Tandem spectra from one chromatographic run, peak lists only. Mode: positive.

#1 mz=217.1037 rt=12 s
84.083; 242 | 84.962; 1000 | 86.994; 127 | 108.963; 225 | 126.974; 281 | 138.973; 181 | 144.985; 303 | 158.930; 164 | 160.963; 199 | 162.995; 596 | 164.991; 142 | 182.966; 145 | 190.989; 355 | 200.975; 244

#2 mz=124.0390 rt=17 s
78.036; 622 | 79.043; 74 | 80.051; 766 | 81.054; 82 | 84.960; 52 | 96.047; 197 | 97.003; 36 | 124.041; 1000

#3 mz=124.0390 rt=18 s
78.036; 562 | 79.043; 110 | 80.051; 694 | 81.055; 55 | 84.046; 24 | 84.962; 28 | 96.047; 221 | 106.030; 46 | 119.920; 17 | 122.026; 24 | 124.041; 1000

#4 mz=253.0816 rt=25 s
84.961; 66 | 118.066; 121 | 136.072; 68 | 137.048; 1000 | 138.052; 64 | 144.044; 117 | 149.073; 279 | 152.073; 64 | 161.072; 178 | 163.051; 125 | 172.040; 65 | 180.056; 89 | 193.064; 169 | 207.079; 72

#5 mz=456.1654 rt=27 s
84.082; 41 | 179.079; 51 | 207.048; 35 | 212.081; 34 | 255.012; 38 | 279.180; 64 | 390.209; 94 | 438.154; 61 | 439.175; 61 | 456.172; 1000

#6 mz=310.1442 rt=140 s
100.024; 224 | 101.024; 60 | 105.002; 75 | 146.029; 1000 | 148.025; 98 | 242.924; 56 | 247.907; 45 | 250.086; 50 | 292.139; 59 | 292.174; 50

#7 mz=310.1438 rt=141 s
100.023; 256 | 102.021; 36 | 105.002; 86 | 144.014; 32 | 146.028; 1000 | 147.032; 50 | 267.161; 26 | 308.195; 38 | 310.148; 591

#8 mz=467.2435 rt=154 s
191.120; 207 | 193.136; 141 | 201.122; 139 | 252.173; 152 | 274.197; 107 | 318.221; 429 | 320.202; 105 | 335.244; 126 | 336.233; 208 | 362.209; 1000 | 363.211; 134 | 380.219; 191 | 423.259; 186 | 425.239; 374

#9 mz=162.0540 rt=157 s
89.041; 166 | 91.056; 16 | 116.051; 1000 | 117.033; 22 | 117.057; 50 | 126.036; 28 | 128.045; 11 | 134.062; 34 | 143.039; 16 | 144.047; 647 | 145.048; 108 | 146.055; 13 | 154.041; 38 | 162.057; 699

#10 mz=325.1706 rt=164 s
124.065; 89 | 125.075; 109 | 126.054; 141 | 156.077; 75 | 163.084; 179 | 180.066; 138 | 189.105; 74 | 195.077; 73 | 207.114; 685 | 225.124; 1000 | 226.127; 157 | 265.895; 79 | 307.164; 205 | 323.158; 87

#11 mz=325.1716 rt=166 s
83.050; 102 | 84.083; 192 | 101.059; 139 | 110.061; 87 | 124.062; 227 | 125.075; 126 | 126.054; 91 | 163.085; 130 | 207.114; 696 | 208.119; 90 | 225.125; 1000 | 226.127; 97 | 307.163; 164 | 323.154; 100

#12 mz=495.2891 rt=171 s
112.115; 357 | 120.084; 243 | 126.090; 233 | 129.138; 283 | 148.114; 255 | 179.084; 235 | 191.070; 278 | 324.162; 278 | 351.173; 263 | 404.140; 233 | 421.226; 287 | 452.254; 308 | 466.267; 1000 | 478.273; 628

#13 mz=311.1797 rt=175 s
91.055; 174 | 120.083; 214 | 121.067; 463 | 136.079; 178 | 159.084; 201 | 210.135; 194 | 253.143; 174 | 263.161; 524 | 293.175; 1000 | 295.194; 183 | 309.131; 203

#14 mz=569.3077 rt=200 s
129.102; 31 | 130.086; 47 | 156.078; 39 | 157.102; 32 | 176.109; 31 | 201.114; 28 | 213.126; 30 | 235.109; 41 | 450.850; 30 | 569.316; 1000

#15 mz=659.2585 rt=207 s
116.073; 25 | 163.063; 88 | 329.149; 53 | 330.148; 28 | 335.137; 153 | 336.138; 48 | 430.207; 38 | 474.201; 199 | 475.202; 113 | 476.206; 41 | 615.277; 1000 | 616.282; 388 | 617.290; 84 | 657.365; 226

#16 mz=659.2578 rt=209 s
163.060; 46 | 327.134; 46 | 329.149; 96 | 335.138; 148 | 429.245; 67 | 474.200; 130 | 475.207; 101 | 476.211; 53 | 544.259; 61 | 569.712; 46 | 615.278; 567 | 616.282; 187 | 622.032; 48 | 657.367; 1000

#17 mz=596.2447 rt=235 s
126.025; 182 | 208.065; 105 | 209.133; 69 | 213.165; 101 | 227.144; 164 | 227.182; 91 | 319.244; 261 | 320.244; 71 | 337.254; 521 | 338.259; 143 | 462.269; 1000 | 463.270; 267 | 464.270; 118 | 572.255; 89

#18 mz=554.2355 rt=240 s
181.109; 76 | 196.049; 81 | 364.124; 75 | 518.224; 663 | 519.224; 156 | 536.237; 1000 | 537.242; 311 | 538.231; 123

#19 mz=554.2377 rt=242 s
180.102; 54 | 187.154; 38 | 433.154; 42 | 500.214; 37 | 518.228; 148 | 519.224; 37 | 536.236; 302 | 537.245; 102 | 552.235; 146 | 554.246; 1000

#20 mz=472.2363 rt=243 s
119.085; 71 | 138.092; 52 | 156.078; 102 | 173.131; 51 | 174.136; 65 | 180.104; 1000 | 181.108; 165 | 187.151; 67 | 189.163; 51 | 221.147; 89 | 243.141; 51 | 303.173; 162 | 347.159; 163 | 348.162; 66

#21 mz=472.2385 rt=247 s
95.087; 68 | 124.079; 73 | 156.079; 58 | 168.066; 89 | 175.149; 68 | 180.103; 1000 | 181.109; 94 | 187.148; 64 | 269.222; 62 | 303.170; 76 | 333.175; 60 | 347.162; 224 | 348.167; 91 | 387.078; 100

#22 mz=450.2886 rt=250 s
83.062; 209 | 95.062; 177 | 107.085; 222 | 110.074; 981 | 135.083; 236 | 136.063; 214 | 147.119; 172 | 156.078; 1000 | 177.016; 205 | 271.207; 176 | 404.293; 989 | 405.295; 275 | 447.274; 653 | 448.277; 409

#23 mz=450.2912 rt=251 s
95.061; 62 | 109.102; 75 | 110.072; 434 | 156.079; 388 | 171.118; 76 | 353.253; 87 | 369.064; 67 | 404.293; 305 | 405.296; 147 | 406.299; 87 | 429.252; 58 | 447.262; 152 | 448.289; 140 | 450.296; 1000

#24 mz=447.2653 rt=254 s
114.067; 309 | 118.088; 561 | 131.002; 232 | 133.034; 261 | 133.105; 282 | 136.067; 552 | 145.103; 365 | 150.058; 291 | 173.140; 240 | 269.171; 312 | 335.100; 234 | 404.294; 501 | 444.353; 294 | 445.258; 1000

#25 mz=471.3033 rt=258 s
119.088; 173 | 133.101; 181 | 147.120; 125 | 156.077; 150 | 159.119; 186 | 171.117; 134 | 173.133; 97 | 180.105; 116 | 233.152; 106 | 245.156; 141 | 303.054; 199 | 345.144; 1000 | 346.149; 145 | 469.291; 122

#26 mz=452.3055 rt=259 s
83.063; 67 | 93.048; 70 | 95.064; 74 | 105.073; 79 | 110.073; 1000 | 112.089; 152 | 144.101; 121 | 145.102; 82 | 156.079; 658 | 173.135; 177 | 187.149; 78 | 406.308; 741 | 407.313; 172 | 450.288; 82

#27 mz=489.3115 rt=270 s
109.103; 160 | 133.105; 157 | 145.103; 161 | 161.134; 238 | 173.134; 140 | 185.133; 193 | 199.149; 173 | 201.163; 136 | 335.236; 160 | 353.250; 333 | 354.254; 140 | 371.261; 1000 | 372.261; 272 | 489.318; 211

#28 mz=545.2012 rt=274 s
299.177; 160 | 393.215; 166 | 411.224; 351 | 429.231; 393 | 429.298; 112 | 430.236; 112 | 447.239; 239 | 448.250; 128 | 465.248; 150 | 509.188; 165 | 527.198; 575 | 528.202; 212 | 543.329; 1000 | 545.209; 246

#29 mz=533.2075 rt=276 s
142.940; 1000 | 144.940; 61 | 411.219; 32 | 413.268; 133 | 415.321; 56 | 417.241; 122 | 418.244; 70 | 429.240; 39 | 435.249; 80 | 436.253; 38 | 447.243; 34 | 465.254; 37 | 530.311; 29 | 531.362; 30

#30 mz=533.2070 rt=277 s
110.074; 41 | 142.940; 1000 | 144.937; 75 | 185.133; 46 | 413.267; 128 | 417.239; 173 | 435.251; 83 | 446.228; 47 | 447.252; 47 | 463.244; 47 | 530.352; 62 | 531.283; 41 | 531.330; 52 | 531.359; 50

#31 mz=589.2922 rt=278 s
299.141; 272 | 300.144; 38 | 301.158; 32 | 346.195; 45 | 348.207; 115 | 392.198; 83 | 405.210; 37 | 406.216; 107 | 421.234; 104 | 447.215; 32 | 464.218; 489 | 465.225; 477 | 466.235; 1000 | 467.238; 230

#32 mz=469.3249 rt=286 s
147.117; 101 | 159.119; 195 | 161.133; 147 | 355.264; 705 | 356.267; 176 | 411.224; 326 | 412.228; 102 | 429.233; 563 | 430.236; 177 | 431.278; 647 | 447.242; 1000 | 448.247; 351 | 465.253; 856 | 466.256; 194

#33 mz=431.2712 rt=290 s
133.102; 23 | 135.118; 27 | 145.103; 26 | 159.120; 26 | 163.145; 29 | 173.132; 33 | 177.132; 22 | 319.244; 24 | 355.265; 105 | 356.273; 28 | 411.219; 33 | 429.233; 55 | 429.263; 55 | 431.278; 1000

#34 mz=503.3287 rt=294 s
126.024; 549 | 133.102; 464 | 135.119; 401 | 145.103; 488 | 147.118; 488 | 159.120; 352 | 161.134; 324 | 173.135; 572 | 175.150; 510 | 201.164; 431 | 221.156; 303 | 339.270; 651 | 464.282; 1000 | 465.289; 659

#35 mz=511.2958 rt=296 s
411.224; 112 | 429.231; 359 | 431.275; 93 | 445.206; 187 | 447.242; 1000 | 448.247; 173 | 456.245; 205 | 465.253; 882 | 465.755; 94 | 466.254; 256 | 474.258; 143 | 483.267; 358 | 484.273; 167 | 493.246; 91

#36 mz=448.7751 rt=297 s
133.103; 70 | 145.103; 70 | 147.119; 69 | 159.118; 171 | 161.135; 88 | 337.254; 84 | 355.265; 334 | 356.266; 84 | 373.275; 79 | 411.221; 163 | 429.232; 598 | 430.237; 161 | 446.280; 60 | 447.242; 1000

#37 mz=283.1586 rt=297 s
95.087; 144 | 105.072; 141 | 145.103; 197 | 147.118; 132 | 159.119; 234 | 161.134; 162 | 190.095; 147 | 196.096; 163 | 197.110; 360 | 200.114; 165 | 206.116; 676 | 215.120; 771 | 224.126; 1000 | 233.131; 302

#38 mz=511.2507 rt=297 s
427.198; 84 | 429.235; 196 | 445.206; 78 | 447.241; 700 | 448.246; 172 | 456.249; 151 | 465.256; 1000 | 465.756; 144 | 466.257; 200 | 474.262; 140 | 474.760; 90 | 483.263; 275 | 484.265; 90 | 509.288; 91

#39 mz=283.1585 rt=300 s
81.072; 149 | 91.058; 184 | 93.072; 150 | 105.072; 341 | 107.086; 180 | 133.102; 193 | 159.118; 238 | 163.074; 151 | 197.110; 256 | 200.117; 170 | 206.115; 568 | 215.119; 1000 | 224.126; 975 | 233.130; 425

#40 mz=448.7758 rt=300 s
133.104; 84 | 159.120; 136 | 161.134; 96 | 173.134; 101 | 175.151; 80 | 195.142; 100 | 201.165; 86 | 337.254; 132 | 355.264; 371 | 356.273; 87 | 411.218; 142 | 429.231; 441 | 430.237; 155 | 447.242; 1000

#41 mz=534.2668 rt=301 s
411.218; 52 | 412.228; 36 | 429.234; 214 | 430.233; 71 | 447.243; 722 | 448.244; 142 | 449.249; 36 | 465.253; 1000 | 466.255; 204 | 467.258; 73 | 483.264; 336 | 484.267; 61 | 493.245; 55 | 511.255; 184

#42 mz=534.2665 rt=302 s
411.218; 83 | 429.231; 318 | 430.241; 72 | 447.241; 544 | 448.248; 184 | 449.255; 78 | 463.235; 136 | 465.253; 1000 | 466.260; 320 | 481.244; 71 | 483.267; 310 | 493.249; 118 | 495.308; 175 | 511.260; 119

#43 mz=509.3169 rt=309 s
147.119; 38 | 149.135; 34 | 226.165; 36 | 233.152; 58 | 427.215; 56 | 445.228; 112 | 447.248; 35 | 463.238; 144 | 464.253; 38 | 471.324; 40 | 481.245; 178 | 482.251; 53 | 507.274; 46 | 509.325; 1000

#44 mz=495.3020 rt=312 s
446.237; 40 | 447.243; 64 | 453.268; 49 | 465.253; 150 | 466.252; 35 | 495.307; 1000

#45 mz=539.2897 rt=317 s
187.151; 220 | 197.130; 131 | 253.203; 141 | 463.240; 151 | 495.306; 358 | 497.325; 1000 | 498.311; 170 | 525.320; 167

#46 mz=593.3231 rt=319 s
124.078; 56 | 180.104; 1000 | 181.110; 146 | 303.172; 552 | 304.174; 103 | 318.136; 38 | 343.168; 128 | 344.170; 85 | 468.248; 123 | 513.302; 29 | 515.304; 29 | 549.312; 61 | 591.313; 51 | 593.331; 35

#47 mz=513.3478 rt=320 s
119.087; 43 | 177.166; 31 | 221.159; 35 | 413.237; 63 | 419.208; 27 | 431.243; 53 | 449.262; 47 | 461.225; 44 | 510.312; 25 | 511.303; 126 | 513.355; 1000

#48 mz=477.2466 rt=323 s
395.229; 81 | 396.230; 44 | 411.236; 20 | 413.237; 161 | 414.247; 44 | 415.245; 20 | 431.248; 617 | 432.252; 188 | 433.253; 23 | 449.259; 1000 | 450.261; 259 | 451.263; 49 | 465.254; 25 | 467.266; 82

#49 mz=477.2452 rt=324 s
133.103; 41 | 187.152; 50 | 205.161; 47 | 395.226; 87 | 396.230; 43 | 411.241; 57 | 413.236; 205 | 431.247; 624 | 432.249; 146 | 449.258; 1000 | 450.260; 225 | 451.267; 61 | 467.270; 84 | 468.272; 46

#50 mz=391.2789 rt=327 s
133.103; 224 | 145.103; 242 | 147.118; 505 | 159.119; 243 | 161.133; 517 | 187.150; 222 | 199.150; 366 | 213.165; 233 | 215.181; 552 | 309.259; 750 | 327.268; 706 | 337.254; 352 | 355.264; 1000 | 373.274; 344

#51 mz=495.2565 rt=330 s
123.046; 712 | 131.000; 561 | 333.242; 1000 | 358.892; 568 | 378.174; 568 | 399.224; 630 | 413.233; 801 | 435.254; 774 | 449.255; 815 | 493.298; 589

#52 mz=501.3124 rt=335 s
149.098; 510 | 159.118; 1000 | 175.149; 880 | 185.134; 560 | 187.149; 617 | 199.150; 650 | 203.145; 416 | 221.154; 458 | 231.139; 570 | 419.294; 444 | 437.307; 694 | 455.318; 552 | 465.302; 549 | 483.313; 694

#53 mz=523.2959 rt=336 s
109.104; 45 | 121.105; 36 | 413.230; 42 | 431.243; 83 | 433.251; 51 | 435.252; 49 | 449.261; 47 | 451.267; 32 | 461.304; 38 | 489.199; 32 | 505.290; 49 | 506.294; 35 | 507.220; 33 | 523.301; 1000

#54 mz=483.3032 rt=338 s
119.087; 128 | 121.102; 132 | 161.135; 99 | 187.149; 143 | 203.144; 94 | 417.239; 105 | 429.233; 227 | 435.248; 1000 | 436.250; 251 | 437.264; 193 | 438.270; 89 | 447.246; 214 | 465.254; 115 | 481.288; 163

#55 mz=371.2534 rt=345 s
107.088; 353 | 119.086; 339 | 120.977; 343 | 131.089; 384 | 143.087; 428 | 145.104; 788 | 147.118; 1000 | 171.121; 356 | 199.147; 384 | 213.168; 428 | 247.931; 329 | 309.257; 438 | 353.958; 339 | 355.263; 942

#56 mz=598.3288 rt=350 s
146.063; 132 | 159.117; 104 | 162.056; 953 | 163.060; 138 | 190.050; 544 | 208.062; 1000 | 209.067; 101 | 245.152; 67 | 247.171; 80 | 261.188; 74 | 355.263; 836 | 356.270; 172 | 357.271; 64 | 577.342; 119

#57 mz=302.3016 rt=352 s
88.080; 207 | 89.081; 233 | 93.074; 189 | 106.088; 890 | 135.118; 179 | 147.119; 185 | 171.118; 201 | 221.122; 161 | 258.278; 163 | 284.296; 1000 | 285.301; 235

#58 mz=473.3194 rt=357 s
107.087; 216 | 121.103; 197 | 149.134; 329 | 157.103; 201 | 159.119; 295 | 177.165; 1000 | 215.145; 268 | 219.140; 213 | 243.140; 218 | 413.236; 286 | 415.282; 229 | 431.250; 588 | 449.258; 447 | 467.266; 204

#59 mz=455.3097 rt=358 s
119.086; 63 | 121.103; 59 | 147.119; 77 | 163.150; 61 | 177.164; 77 | 357.280; 260 | 358.282; 116 | 413.235; 86 | 415.282; 1000 | 416.288; 255 | 431.250; 185 | 432.248; 60 | 433.290; 108 | 449.260; 123

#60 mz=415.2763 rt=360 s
119.088; 27 | 121.105; 24 | 133.101; 26 | 135.119; 26 | 147.119; 30 | 161.134; 35 | 163.149; 25 | 201.165; 24 | 275.200; 24 | 357.279; 136 | 358.284; 56 | 395.229; 26 | 413.266; 357 | 415.282; 1000

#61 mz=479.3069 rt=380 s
121.102; 26 | 147.114; 20 | 355.258; 27 | 356.882; 22 | 479.314; 1000

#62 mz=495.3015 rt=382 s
185.134; 43 | 251.135; 32 | 493.294; 143 | 495.308; 1000

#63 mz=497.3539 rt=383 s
95.087; 52 | 161.136; 38 | 179.075; 40 | 185.134; 29 | 203.178; 27 | 495.309; 558 | 497.360; 1000

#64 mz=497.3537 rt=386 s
149.134; 145 | 161.135; 145 | 173.133; 175 | 175.152; 142 | 188.920; 143 | 201.166; 187 | 263.199; 163 | 282.850; 182 | 495.309; 1000

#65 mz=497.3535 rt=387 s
236.926; 49 | 332.867; 52 | 494.337; 64 | 495.305; 180 | 495.344; 494 | 497.360; 1000

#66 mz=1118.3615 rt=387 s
497.362; 410 | 498.365; 132 | 499.358; 33 | 515.364; 35 | 644.010; 1000 | 645.014; 124

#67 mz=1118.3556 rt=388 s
497.363; 341 | 498.360; 120 | 499.370; 44 | 515.372; 22 | 644.011; 1000 | 645.014; 185

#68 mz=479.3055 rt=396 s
103.040; 1000 | 206.928; 989 | 395.164; 918

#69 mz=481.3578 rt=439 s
107.088; 362 | 119.088; 443 | 121.104; 438 | 135.119; 465 | 163.149; 1000 | 175.150; 453 | 177.164; 421 | 189.163; 396 | 201.165; 473 | 203.183; 488 | 215.184; 355 | 247.207; 379 | 423.364; 916 | 441.376; 392

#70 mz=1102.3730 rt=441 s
481.367; 316 | 482.376; 92 | 499.395; 28 | 644.014; 1000 | 645.012; 116 | 646.022; 33

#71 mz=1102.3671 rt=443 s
481.366; 372 | 482.373; 134 | 483.361; 31 | 499.380; 29 | 644.011; 1000 | 645.014; 166

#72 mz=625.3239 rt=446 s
331.955; 15 | 351.964; 16 | 393.971; 32 | 413.978; 22 | 415.975; 15 | 455.986; 20 | 475.995; 26 | 477.991; 49 | 540.006; 116 | 541.012; 26 | 558.019; 33 | 622.029; 1000 | 623.031; 261 | 623.322; 12

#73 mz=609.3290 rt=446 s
136.924; 277 | 479.350; 305 | 480.350; 532 | 567.308; 404 | 607.320; 1000

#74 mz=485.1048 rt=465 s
264.133; 1000

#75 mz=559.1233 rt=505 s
80.948; 26 | 224.067; 14 | 301.215; 22 | 559.131; 1000

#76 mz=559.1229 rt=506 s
184.891; 21 | 223.066; 19 | 226.047; 15 | 357.069; 27 | 373.095; 14 | 559.130; 1000

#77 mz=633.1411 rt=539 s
184.890; 24 | 242.853; 15 | 299.068; 20 | 300.063; 16 | 357.072; 34 | 633.150; 1000

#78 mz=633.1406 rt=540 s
223.066; 744 | 224.066; 498 | 225.047; 552 | 225.065; 833 | 285.015; 621 | 287.009; 818 | 299.066; 636 | 300.072; 532 | 301.061; 862 | 355.073; 1000 | 356.069; 778 | 357.069; 837 | 358.072; 552 | 431.086; 571

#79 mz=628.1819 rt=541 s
167.055; 162 | 184.893; 232 | 223.068; 417 | 225.043; 163 | 281.052; 108 | 285.014; 298 | 299.063; 447 | 355.070; 1000 | 356.073; 509 | 357.071; 137 | 359.028; 191 | 361.024; 121 | 371.104; 305 | 625.034; 217

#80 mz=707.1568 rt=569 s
183.893; 321 | 223.068; 416 | 267.123; 397 | 299.066; 798 | 355.074; 687 | 356.071; 1000 | 357.067; 641 | 358.071; 439 | 446.711; 298

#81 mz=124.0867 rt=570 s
77.042; 64 | 79.055; 212 | 81.071; 54 | 106.067; 177 | 107.073; 133 | 108.078; 70 | 120.082; 153 | 121.090; 359 | 122.098; 1000 | 124.088; 135

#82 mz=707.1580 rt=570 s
266.998; 8 | 284.812; 10 | 285.011; 9 | 299.065; 15 | 302.066; 8 | 355.076; 15 | 356.074; 17 | 357.071; 35 | 360.031; 13 | 361.027; 10 | 373.101; 12 | 431.082; 10 | 432.090; 7 | 707.168; 1000

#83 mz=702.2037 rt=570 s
223.065; 378 | 224.070; 154 | 225.044; 108 | 285.011; 389 | 299.061; 222 | 301.061; 111 | 341.018; 185 | 355.072; 1000 | 356.076; 173 | 357.068; 231 | 358.071; 130 | 359.030; 312 | 371.103; 187 | 429.088; 201

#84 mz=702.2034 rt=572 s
223.065; 212 | 227.044; 141 | 281.054; 153 | 285.009; 270 | 299.061; 280 | 300.065; 134 | 301.057; 171 | 341.019; 272 | 342.019; 153 | 355.070; 1000 | 356.071; 322 | 357.067; 158 | 359.028; 448 | 371.104; 311

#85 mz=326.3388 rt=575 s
74.064; 66 | 128.967; 36 | 210.881; 33 | 215.893; 118 | 217.890; 37 | 220.871; 39 | 228.893; 81 | 230.873; 33 | 233.905; 79 | 238.881; 57 | 243.888; 94 | 261.897; 88 | 263.889; 52 | 326.343; 1000

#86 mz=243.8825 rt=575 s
76.933; 55 | 107.063; 65 | 115.966; 93 | 124.088; 1000 | 148.089; 348 | 165.115; 95 | 174.865; 54 | 192.874; 86 | 194.868; 117 | 202.868; 64 | 210.887; 161 | 228.896; 106

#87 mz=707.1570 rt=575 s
184.890; 1000 | 190.903; 597 | 206.892; 837 | 342.774; 900

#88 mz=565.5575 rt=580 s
184.890; 174 | 237.110; 55 | 281.297; 172 | 282.281; 939 | 283.283; 269 | 299.308; 377 | 309.324; 109 | 310.311; 1000 | 311.314; 411 | 327.340; 267 | 563.370; 74 | 565.562; 105

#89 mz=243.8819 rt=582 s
107.062; 83 | 115.967; 88 | 124.089; 1000 | 133.974; 75 | 148.088; 224 | 163.147; 52 | 165.115; 121 | 174.866; 53 | 184.894; 53 | 192.870; 121 | 202.872; 72 | 228.895; 97 | 230.873; 114

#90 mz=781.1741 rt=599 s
223.064; 553 | 283.053; 229 | 299.064; 495 | 342.777; 270 | 355.070; 1000 | 356.072; 773 | 357.066; 661 | 358.063; 247 | 359.032; 351 | 360.037; 310 | 361.029; 233 | 362.021; 218 | 373.101; 305 | 374.103; 241

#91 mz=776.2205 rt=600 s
223.066; 457 | 225.044; 232 | 267.007; 171 | 281.051; 392 | 297.091; 173 | 299.064; 449 | 300.064; 200 | 355.070; 1000 | 356.070; 232 | 357.067; 177 | 359.030; 307 | 371.102; 318 | 429.086; 285 | 430.088; 233

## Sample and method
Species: Mus musculus
Acquired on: maXis
Preparation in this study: Samples extracted in 1:1 methanol/water with sulfamethazine, homogenized, dried and resuspended with sulfadimethoxine; C18 reversed-phase UHPLC-MS/MS on a Q-Exactive.
Material: feces
Time: before C21
Treatment: activating DREADD virus with C21
Genotype: TH-Cre
Repository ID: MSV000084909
